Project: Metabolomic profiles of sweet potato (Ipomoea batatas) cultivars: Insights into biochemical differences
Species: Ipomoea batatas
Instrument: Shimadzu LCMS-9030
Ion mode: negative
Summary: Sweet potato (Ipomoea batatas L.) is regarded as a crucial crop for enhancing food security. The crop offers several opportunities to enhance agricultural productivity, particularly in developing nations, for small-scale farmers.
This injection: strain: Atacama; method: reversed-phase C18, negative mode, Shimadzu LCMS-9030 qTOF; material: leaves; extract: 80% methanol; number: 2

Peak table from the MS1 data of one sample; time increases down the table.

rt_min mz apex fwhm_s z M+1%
3.78 517.809 1.3e3 11 - -
3.78 605.116 1.2e3 10 - -
3.78 985.275 9.8e2 2 - -
3.78 512.727 9.8e2 2 - -
3.79 739.063 1.3e3 3 - -
3.79 884.233 1.1e3 4 - -
3.79 513.152 1.1e3 2 - -
3.79 821.108 2.8e3 3 1 46
3.79 515.534 2.3e3 9 - -
3.79 517.673 2.1e3 10 - -
3.79 513.030 1.6e3 2 - -
3.79 512.886 1.3e3 2 - -
3.79 499.148 1.0e3 1 - -
3.79 740.178 9.6e2 1 - -
3.80 516.046 4.0e3 8 - -
3.80 519.128 3.3e3 10 1 20
3.80 983.287 2.5e3 5 1 56
3.80 517.703 2.2e3 10 1 43
3.80 517.644 1.8e3 8 - -
3.80 517.759 1.7e3 7 - -
3.80 517.558 1.7e3 9 - -
3.80 517.622 1.5e3 9 - -
3.80 515.462 1.4e3 5 - -
3.80 541.576 1.3e3 6 - -
3.80 514.888 1.2e3 2 - -
3.80 357.119 1.0e3 6 - -
3.80 544.049 1.0e3 6 - -
3.80 518.761 1.0e3 9 - -
3.80 911.278 9.6e2 3 - -
3.80 516.692 4.1e3 9 - -
3.80 395.149 3.6e3 5 - -
3.80 515.515 3.5e3 9 - -
3.80 516.717 3.3e3 9 - -
3.80 515.835 3.2e3 9 - -
3.80 516.395 2.9e3 8 - -
3.80 381.996 2.2e3 6 - -
3.80 442.127 1.4e3 6 - -
3.80 387.109 1.3e3 5 - -
3.80 516.183 3.4e3 7 - -
3.80 516.806 2.5e3 10 - -
3.80 883.143 2.1e3 4 1 45
3.80 903.237 1.7e3 4 - -
3.80 559.065 1.4e3 6 - -
3.80 517.785 1.3e3 7 - -
3.80 511.515 1.0e3 3 - -
3.81 516.076 2.5e3 8 - -
3.81 738.169 2.4e3 5 - -
3.81 516.529 2.2e3 9 - -
3.81 628.115 1.9e3 10 - -
3.81 883.231 1.6e3 4 - -
3.81 512.646 1.5e3 1 - -
3.81 516.874 1.4e3 10 2 32
3.81 517.515 1.2e3 4 1 53
3.81 512.410 1.0e3 2 - -
3.81 513.609 1.0e3 5 - -
3.81 515.861 3.6e3 5 - -
3.81 516.774 3.5e3 10 - -
3.81 516.287 2.7e3 4 - -
3.81 739.172 2.2e3 3 - -
3.81 516.343 1.9e3 8 - -
3.81 335.078 1.4e3 6 - -
3.81 616.048 1.4e3 7 - -
3.81 512.691 1.3e3 3 - -
3.81 382.992 9.6e2 6 - -
3.82 516.663 3.6e3 9 - -
3.82 516.636 3.5e3 10 - -
3.82 516.615 3.4e3 9 - -
3.82 543.046 3.3e3 10 - -
3.82 558.065 3.0e3 5 - -
3.82 301.035 2.6e3 7 - -
3.82 516.503 2.3e3 10 - -
3.82 516.422 1.6e3 3 - -
3.82 516.445 1.2e3 4 - -
3.82 797.180 1.1e3 3 - -
3.82 519.661 1.0e3 5 - -
3.82 516.556 2.9e3 10 2 65
3.82 959.254 2.3e3 4 1 32
3.82 518.611 1.8e3 7 - -
3.82 178.997 1.4e3 4 - -
3.82 367.013 1.3e3 6 - -
3.82 518.675 1.0e3 9 - -
3.82 515.784 3.6e3 7 - -
3.82 516.745 3.2e3 9 - -
3.82 615.097 3.0e3 9 1 23
3.82 440.111 2.1e3 5 - -
3.82 857.208 1.5e3 3 - -
3.82 985.247 1.3e3 3 - -
3.83 179.035 2.4e3 10 - -
3.83 512.720 1.2e3 1 - -
3.83 512.671 1.0e3 3 - -
3.83 135.045 3.7e3 9 - -
3.83 516.956 1.3e3 8 - -
3.83 517.297 1.1e3 10 - -
3.83 801.188 1.0e3 4 - -
3.83 615.045 3.4e3 7 - -
3.83 516.904 1.3e3 9 - -
3.83 484.010 1.3e3 5 - -
3.84 599.145 2.9e3 4 1 33
3.84 516.841 2.7e3 9 - -
3.84 517.203 2.5e3 9 - -
3.84 517.731 1.9e3 8 - -
3.84 514.858 1.4e3 2 - -
3.84 415.129 1.1e3 4 - -
3.84 512.137 1.4e3 8 - -
3.85 753.081 3.9e3 3 1 42
3.85 339.051 2.4e3 5 - -
3.85 881.219 1.2e3 4 - -
3.85 403.162 1.2e3 7 - -
3.85 575.142 3.9e3 4 - -
3.85 813.203 2.8e3 3 1 50
3.85 661.160 2.0e3 4 1 45
3.85 666.208 2.0e3 4 - -
3.85 783.179 1.3e3 3 - -
3.85 797.148 1.2e3 4 - -
3.85 903.203 1.9e3 4 1 67
3.85 753.170 1.5e3 16 - -
3.85 791.121 1.2e3 5 - -
3.85 396.134 1.2e3 3 - -
3.85 896.202 1.1e3 6 - -
3.85 771.197 1.1e3 1 - -
3.85 769.198 1.0e3 9 - -
3.85 675.175 9.9e2 3 - -
3.85 461.072 9.6e2 6 - -
3.86 433.208 2.6e3 7 1 35
3.86 739.185 2.5e3 9 - -
3.86 982.229 1.3e3 5 - -
3.86 512.999 1.2e3 2 - -
3.86 741.135 1.1e3 4 - -
3.86 978.214 1.1e3 3 - -
3.86 579.136 3.5e3 4 1 30
3.86 513.201 2.6e3 9 1 40
3.86 743.164 2.5e3 2 1 50
3.86 417.083 2.2e3 4 - -
3.86 499.146 1.6e3 3 - -
3.86 576.145 1.5e3 4 1 56
3.86 345.066 1.2e3 4 - -
3.86 655.133 1.2e3 11 - -
3.86 512.612 1.2e3 4 - -
3.87 723.159 3.6e3 14 1 48
3.87 805.170 2.9e3 5 - -
3.87 725.173 2.6e3 7 1 42
3.87 483.068 2.0e3 5 - -
3.87 999.216 1.6e3 4 - -
3.87 823.245 1.2e3 2 - -
3.87 516.931 1.1e3 6 - -
3.87 928.190 3.1e3 4 1 49
3.87 871.177 2.3e3 12 - -
3.87 337.057 1.5e3 4 - -
3.87 561.062 1.2e3 5 - -
3.87 346.070 1.0e3 4 - -
3.87 467.074 9.7e2 3 - -
3.87 835.176 3.3e3 3 1 49
3.87 799.182 1.2e3 6 - -
3.87 754.167 1.1e3 10 - -
3.87 845.091 1.1e3 3 - -
3.87 740.191 1.0e3 7 - -
3.88 491.121 4.0e3 6 1 23
3.88 518.647 1.6e3 10 - -
3.88 715.192 1.2e3 2 - -
3.88 516.261 1.2e3 5 - -
3.88 519.165 1.1e3 7 - -
3.88 517.482 1.1e3 10 - -
3.88 306.977 1.9e3 5 - -
3.88 517.268 1.4e3 11 - -
3.88 531.077 1.3e3 7 - -
3.88 512.933 1.2e3 1 - -
3.88 771.180 1.1e3 5 - -
3.88 327.088 1.1e3 3 - -
3.88 515.462 1.1e3 1 - -
3.88 861.196 1.1e3 5 - -
3.89 860.237 1.5e3 5 - -
3.89 173.045 1.3e3 7 - -
3.89 474.113 1.1e3 6 - -
3.89 993.233 2.2e3 6 1 46
3.89 447.133 2.1e3 4 - -
3.89 299.963 2.0e3 1 - -
3.89 545.070 1.2e3 5 - -
3.89 902.191 1.0e3 3 - -
3.89 514.981 3.3e3 3 - -
3.89 963.260 2.0e3 4 1 46
3.89 989.239 1.9e3 4 1 66
3.89 864.192 1.6e3 3 - -
3.89 629.106 1.2e3 3 - -
3.89 439.181 9.6e2 4 - -
3.90 859.233 2.6e3 5 - -
3.90 343.107 2.4e3 4 - -
3.90 517.519 1.3e3 3 - -
3.90 512.576 1.3e3 2 - -
3.90 565.194 1.0e3 6 - -
3.90 753.107 1.0e3 4 - -
3.90 225.023 2.6e3 4 - -
3.90 635.147 1.6e3 4 - -
3.90 925.210 1.3e3 4 - -
3.90 843.225 1.1e3 3 - -
3.91 810.181 3.3e3 4 - -
3.91 469.136 1.5e3 5 - -
3.91 824.163 1.3e3 4 - -
3.91 543.116 1.1e3 3 - -
3.91 985.246 1.1e3 1 - -
3.91 734.601 1.0e3 4 - -
